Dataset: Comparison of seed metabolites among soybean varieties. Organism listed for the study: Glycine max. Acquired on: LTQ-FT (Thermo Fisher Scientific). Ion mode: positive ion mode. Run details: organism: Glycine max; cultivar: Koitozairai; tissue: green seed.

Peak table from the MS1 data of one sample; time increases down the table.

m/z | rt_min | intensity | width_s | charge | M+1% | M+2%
885.585 | 56.34 | 8.1e2 | 24 | - | - | -
1123.593 | 56.39 | 3.4e3 | 69 | 1 | 59 | 33
567.420 | 56.39 | 2.1e3 | 24 | - | - | -
1124.787 | 56.39 | 1.5e3 | 22 | 1 | 51 | -
609.229 | 56.39 | 1.3e3 | 77 | - | - | -
609.241 | 56.39 | 1.0e3 | 48 | - | - | -
810.965 | 56.39 | 1.0e3 | 34 | - | - | -
117.589 | 56.43 | 1.0e3 | 40 | - | - | -
1123.596 | 56.48 | 2.8e3 | 11 | - | - | -
1101.629 | 56.48 | 1.3e3 | 61 | - | - | -
551.434 | 56.48 | 1.2e3 | 14 | - | - | -
685.480 | 56.48 | 8.9e2 | 14 | - | - | -
568.428 | 56.52 | 6.2e3 | 19 | 1 | 23 | -
1123.434 | 56.52 | 1.0e3 | 88 | - | - | -
551.405 | 56.52 | 9.1e2 | 14 | - | - | -
551.425 | 56.57 | 6.9e3 | 19 | 1 | 53 | -
714.519 | 56.57 | 2.3e3 | 22 | - | - | -
117.589 | 56.57 | 1.1e3 | 13 | - | - | -
1146.755 | 56.61 | 1.5e3 | 22 | - | - | -
1133.711 | 56.65 | 4.2e3 | 45 | 1 | 40 | -
1132.788 | 56.65 | 3.5e3 | 32 | - | - | -
1140.618 | 56.65 | 3.3e3 | 45 | - | - | -
714.505 | 56.65 | 2.8e3 | 21 | - | - | -
715.508 | 56.65 | 2.3e3 | 8 | - | - | -
714.483 | 56.65 | 1.4e3 | 24 | - | - | -
714.573 | 56.65 | 1.3e3 | 16 | - | - | -
1139.528 | 56.70 | 1.3e3 | 16 | - | - | -
784.353 | 56.74 | 5.8e3 | 8 | - | - | -
1009.215 | 56.74 | 4.3e3 | 13 | - | - | -
775.967 | 56.74 | 3.2e3 | 16 | - | - | -
773.508 | 56.74 | 3.0e3 | 16 | - | - | -
969.173 | 56.78 | 4.9e3 | 13 | - | - | -
981.442 | 56.78 | 4.7e3 | 16 | - | - | -
778.940 | 56.78 | 4.1e3 | 8 | - | - | -
1494.524 | 56.78 | 2.2e3 | 13 | - | - | -
